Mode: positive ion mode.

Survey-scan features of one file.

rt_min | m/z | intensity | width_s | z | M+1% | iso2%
16.29 | 627.515 | 9.5e1 | 6 | - | - | -
16.29 | 642.203 | 8.0e1 | 4 | 1 | 66 | -
16.29 | 398.361 | 4.6e1 | 4 | - | - | -
16.29 | 371.096 | 4.6e1 | 3 | - | - | -
16.29 | 708.523 | 4.2e1 | 4 | - | - | -
16.30 | 523.479 | 1.4e2 | 13 | - | - | -
16.30 | 494.442 | 1.3e2 | 28 | - | - | -
16.30 | 473.367 | 1.2e2 | 13 | - | - | -
16.30 | 631.526 | 1.2e2 | 4 | - | - | -
16.30 | 540.430 | 8.1e1 | 3 | - | - | -
16.30 | 516.428 | 7.7e1 | 3 | - | - | -
16.30 | 540.537 | 7.7e1 | 6 | - | - | -
16.30 | 746.566 | 7.3e1 | 5 | - | - | -
16.30 | 146.979 | 7.0e1 | 24 | - | - | -
16.30 | 717.573 | 6.2e1 | 6 | - | - | -
16.30 | 352.304 | 4.2e1 | 4 | - | - | -
16.31 | 629.516 | 1.1e2 | 14 | - | - | -
16.31 | 582.578 | 9.1e1 | 39 | - | - | -
16.31 | 626.529 | 9.0e1 | 7 | - | - | -
16.31 | 726.621 | 6.3e1 | 6 | - | - | -
16.31 | 217.100 | 5.5e1 | 3 | - | - | -
16.31 | 707.495 | 5.3e1 | 4 | - | - | -
16.31 | 610.176 | 4.5e1 | 9 | - | - | -
16.31 | 718.702 | 3.2e1 | 4 | - | - | -
16.31 | 223.988 | 3.1e1 | 4 | - | - | -
16.32 | 580.554 | 1.5e2 | 4 | - | - | -
16.32 | 461.371 | 1.4e2 | 20 | - | - | -
16.32 | 605.521 | 1.4e2 | 3 | - | - | -
16.32 | 604.558 | 1.3e2 | 7 | - | - | -
16.32 | 597.501 | 1.3e2 | 6 | - | - | -
16.32 | 525.493 | 1.1e2 | 5 | - | - | -
16.32 | 408.350 | 7.5e1 | 28 | - | - | -
16.32 | 460.369 | 7.3e1 | 3 | - | - | -
16.32 | 539.411 | 6.7e1 | 4 | - | - | -
16.33 | 513.402 | 1.4e2 | 25 | - | - | -
16.33 | 594.575 | 1.4e2 | 4 | - | - | -
16.33 | 602.535 | 1.3e2 | 5 | - | - | -
16.33 | 425.366 | 1.1e2 | 37 | - | - | -
16.33 | 636.620 | 1.0e2 | 4 | - | - | -
16.33 | 714.582 | 8.1e1 | 4 | - | - | -
16.33 | 426.383 | 6.8e1 | 10 | - | - | -
16.33 | 486.391 | 6.6e1 | 8 | - | - | -
16.33 | 458.347 | 5.0e1 | 5 | - | - | -
16.33 | 403.301 | 5.0e1 | 3 | - | - | -
16.33 | 382.321 | 4.4e1 | 5 | - | - | -
16.34 | 697.431 | 1.4e2 | 6 | 1 | 41 | 30
16.34 | 335.272 | 1.2e2 | 85 | - | - | -
16.34 | 558.464 | 9.6e1 | 3 | - | - | -
16.34 | 341.281 | 3.9e1 | 3 | - | - | -
16.34 | 611.172 | 3.1e1 | 4 | - | - | -
16.35 | 542.429 | 1.3e2 | 20 | - | - | -
16.35 | 657.540 | 9.2e1 | 5 | - | - | -
16.35 | 380.317 | 9.2e1 | 15 | - | - | -
16.35 | 140.996 | 3.6e1 | 9 | - | - | -
16.35 | 495.445 | 1.4e2 | 22 | - | - | -
16.35 | 475.390 | 1.4e2 | 6 | - | - | -
16.35 | 604.551 | 1.4e2 | 4 | - | - | -
16.35 | 480.417 | 1.2e2 | 5 | - | - | -
16.35 | 656.545 | 1.1e2 | 5 | - | - | -
16.35 | 518.443 | 1.1e2 | 12 | - | - | -
16.35 | 655.269 | 6.5e1 | 4 | - | - | -
16.35 | 313.231 | 6.1e1 | 20 | - | - | -
16.35 | 432.340 | 3.8e1 | 4 | - | - | -
16.36 | 619.535 | 1.5e2 | 5 | - | - | -
16.36 | 585.480 | 1.3e2 | 7 | - | - | -
16.36 | 511.480 | 9.4e1 | 10 | - | - | -
16.36 | 671.548 | 9.2e1 | 10 | - | - | -
16.36 | 664.658 | 6.4e1 | 4 | - | - | -
16.36 | 676.655 | 6.1e1 | 9 | - | - | -
16.36 | 395.332 | 5.1e1 | 18 | - | - | -
16.36 | 186.978 | 3.4e1 | 4 | - | - | -
16.37 | 586.471 | 1.5e2 | 2 | - | - | -
16.37 | 534.482 | 1.4e2 | 4 | - | - | -
16.37 | 459.349 | 1.4e2 | 64 | - | - | -
16.37 | 554.548 | 1.2e2 | 6 | - | - | -
16.37 | 646.583 | 1.1e2 | 6 | - | - | -
16.37 | 684.579 | 9.9e1 | 5 | - | - | -
16.37 | 698.585 | 8.4e1 | 7 | - | - | -
16.37 | 511.391 | 8.1e1 | 8 | - | - | -
16.37 | 427.381 | 7.2e1 | 6 | - | - | -
16.37 | 964.713 | 6.8e1 | 7 | - | - | -
16.37 | 371.269 | 6.1e1 | 13 | - | - | -
16.37 | 431.323 | 5.6e1 | 6 | - | - | -
16.37 | 489.322 | 5.5e1 | 8 | - | - | -
16.37 | 934.695 | 5.4e1 | 7 | - | - | -
16.37 | 702.674 | 4.7e1 | 4 | - | - | -
16.38 | 600.490 | 1.5e2 | 5 | - | - | -
16.38 | 620.587 | 1.5e2 | 6 | - | - | -
16.38 | 702.540 | 1.4e2 | 17 | - | - | -
16.38 | 616.462 | 1.2e2 | 6 | - | - | -
16.38 | 635.537 | 1.1e2 | 5 | - | - | -
16.38 | 490.409 | 1.1e2 | 8 | - | - | -
16.38 | 436.371 | 1.0e2 | 10 | - | - | -
16.38 | 670.560 | 9.9e1 | 10 | - | - | -
16.38 | 699.576 | 9.1e1 | 8 | - | - | -
16.38 | 673.569 | 8.6e1 | 4 | - | - | -
16.38 | 419.329 | 8.1e1 | 8 | - | - | -
16.38 | 354.285 | 7.6e1 | 14 | - | - | -
16.38 | 965.744 | 5.5e1 | 5 | - | - | -
16.38 | 103.956 | 5.3e1 | 66 | - | - | -
16.39 | 451.382 | 1.5e2 | 12 | - | - | -
16.39 | 424.362 | 1.5e2 | 16 | - | - | -
16.39 | 501.399 | 1.3e2 | 7 | - | - | -
16.39 | 437.371 | 1.3e2 | 6 | - | - | -
16.39 | 506.441 | 1.2e2 | 16 | - | - | -
16.39 | 672.558 | 1.1e2 | 5 | - | - | -
16.39 | 613.502 | 1.1e2 | 21 | - | - | -
16.39 | 391.287 | 1.1e2 | 12 | - | - | -
16.39 | 492.425 | 9.8e1 | 5 | - | - | -
16.39 | 469.349 | 9.7e1 | 10 | - | - | -
16.39 | 714.589 | 9.6e1 | 5 | - | - | -
16.39 | 643.509 | 9.5e1 | 5 | - | - | -
16.39 | 540.428 | 7.8e1 | 4 | - | - | -
16.39 | 554.441 | 7.6e1 | 3 | - | - | -
16.39 | 446.336 | 7.2e1 | 6 | - | - | -
16.39 | 427.389 | 6.7e1 | 4 | - | - | -
16.39 | 365.281 | 6.4e1 | 27 | - | - | -
16.39 | 102.089 | 5.1e1 | 5 | - | - | -
16.39 | 756.610 | 4.9e1 | 4 | - | - | -
16.39 | 484.485 | 3.4e1 | 4 | - | - | -
16.40 | 498.391 | 1.5e2 | 47 | - | - | -
16.40 | 601.500 | 1.4e2 | 6 | - | - | -
16.40 | 423.345 | 1.4e2 | 4 | - | - | -
16.40 | 881.610 | 1.0e2 | 5 | 1 | 65 | -
16.40 | 426.388 | 5.9e1 | 3 | - | - | -
16.40 | 217.099 | 5.6e1 | 5 | - | - | -
16.40 | 658.613 | 5.3e1 | 5 | - | - | -
16.40 | 509.362 | 4.1e1 | 8 | - | - | -
16.40 | 352.299 | 3.4e1 | 5 | - | - | -
16.40 | 784.641 | 3.4e1 | 5 | - | - | -
16.40 | 468.390 | 1.5e2 | 3 | - | - | -
16.40 | 499.389 | 1.3e2 | 21 | - | - | -
16.40 | 920.678 | 1.2e2 | 8 | 1 | 64 | -
16.40 | 478.414 | 1.1e2 | 11 | - | - | -
16.40 | 925.640 | 8.6e1 | 9 | - | - | -
16.40 | 355.288 | 7.0e1 | 7 | - | - | -
16.40 | 434.357 | 6.8e1 | 8 | - | - | -
16.40 | 711.585 | 6.4e1 | 3 | - | - | -
16.40 | 692.677 | 5.4e1 | 3 | - | - | -
16.40 | 727.599 | 4.9e1 | 4 | - | - | -
16.40 | 941.619 | 4.3e1 | 3 | - | - | -
16.40 | 149.019 | 3.3e1 | 5 | - | - | -
16.41 | 510.476 | 1.3e2 | 3 | - | - | -
16.41 | 540.528 | 8.3e1 | 8 | - | - | -
16.41 | 381.312 | 6.1e1 | 4 | - | - | -
16.41 | 349.284 | 5.2e1 | 24 | - | - | -
16.41 | 387.263 | 4.5e1 | 19 | - | - | -
16.41 | 112.087 | 3.3e1 | 5 | - | - | -
16.42 | 447.356 | 1.5e2 | 14 | - | - | -
16.42 | 607.536 | 1.4e2 | 10 | - | - | -
16.42 | 541.437 | 1.3e2 | 2 | - | - | -
16.42 | 702.530 | 1.3e2 | 4 | - | - | -
16.42 | 532.450 | 1.2e2 | 5 | - | - | -
16.42 | 647.550 | 1.0e2 | 7 | - | - | -
16.42 | 616.558 | 9.7e1 | 3 | - | - | -
16.42 | 657.527 | 9.1e1 | 5 | - | - | -
16.42 | 751.515 | 5.8e1 | 6 | - | - | -
16.42 | 690.673 | 5.5e1 | 6 | - | - | -
16.42 | 610.175 | 4.8e1 | 11 | - | - | -
16.42 | 897.588 | 4.8e1 | 4 | - | - | -
16.42 | 758.575 | 3.9e1 | 3 | - | - | -
16.42 | 382.332 | 3.9e1 | 4 | - | - | -
16.43 | 522.476 | 1.4e2 | 6 | - | - | -
16.43 | 597.505 | 1.2e2 | 5 | - | - | -
16.43 | 480.424 | 1.2e2 | 6 | - | - | -
16.43 | 659.522 | 1.1e2 | 4 | - | - | -
16.43 | 650.633 | 9.4e1 | 4 | - | - | -
16.43 | 846.644 | 7.0e1 | 4 | 1 | 66 | -
16.43 | 834.636 | 7.0e1 | 4 | - | - | -
16.43 | 355.291 | 6.0e1 | 20 | - | - | -
16.43 | 359.238 | 3.6e1 | 5 | - | - | -
16.44 | 423.350 | 1.5e2 | 3 | - | - | -
16.44 | 837.582 | 1.3e2 | 9 | - | - | -
16.44 | 518.436 | 1.2e2 | 11 | - | - | -
16.44 | 660.621 | 8.4e1 | 6 | - | - | -
16.44 | 711.593 | 6.6e1 | 4 | - | - | -
16.45 | 566.539 | 1.5e2 | 5 | - | - | -
16.45 | 481.423 | 1.4e2 | 10 | - | - | -
16.45 | 502.404 | 8.3e1 | 6 | - | - | -
16.45 | 683.550 | 8.1e1 | 5 | - | - | -
16.45 | 682.570 | 7.0e1 | 5 | - | - | -
16.45 | 853.570 | 6.4e1 | 5 | - | - | -
16.45 | 740.639 | 5.9e1 | 3 | - | - | -
16.45 | 679.469 | 5.1e1 | 5 | - | - | -
16.46 | 464.397 | 1.0e2 | 21 | - | - | -
16.46 | 476.398 | 9.1e1 | 10 | - | - | -
16.46 | 669.534 | 8.2e1 | 5 | - | - | -
16.46 | 291.249 | 6.2e1 | 16 | - | - | -
16.46 | 412.368 | 5.4e1 | 7 | - | - | -
16.46 | 667.525 | 5.0e1 | 4 | - | - | -
16.46 | 727.612 | 4.4e1 | 6 | - | - | -
16.46 | 891.690 | 4.1e1 | 7 | - | - | -
16.46 | 556.444 | 1.5e2 | 15 | - | - | -
16.46 | 593.522 | 1.5e2 | 4 | - | - | -
16.46 | 380.313 | 1.1e2 | 9 | - | - | -
16.46 | 598.499 | 1.0e2 | 5 | - | - | -
16.46 | 492.421 | 9.9e1 | 5 | - | - | -
16.46 | 728.602 | 7.3e1 | 4 | - | - | -
16.46 | 804.618 | 3.8e1 | 4 | - | - | -
16.46 | 338.334 | 3.7e1 | 8 | - | - | -
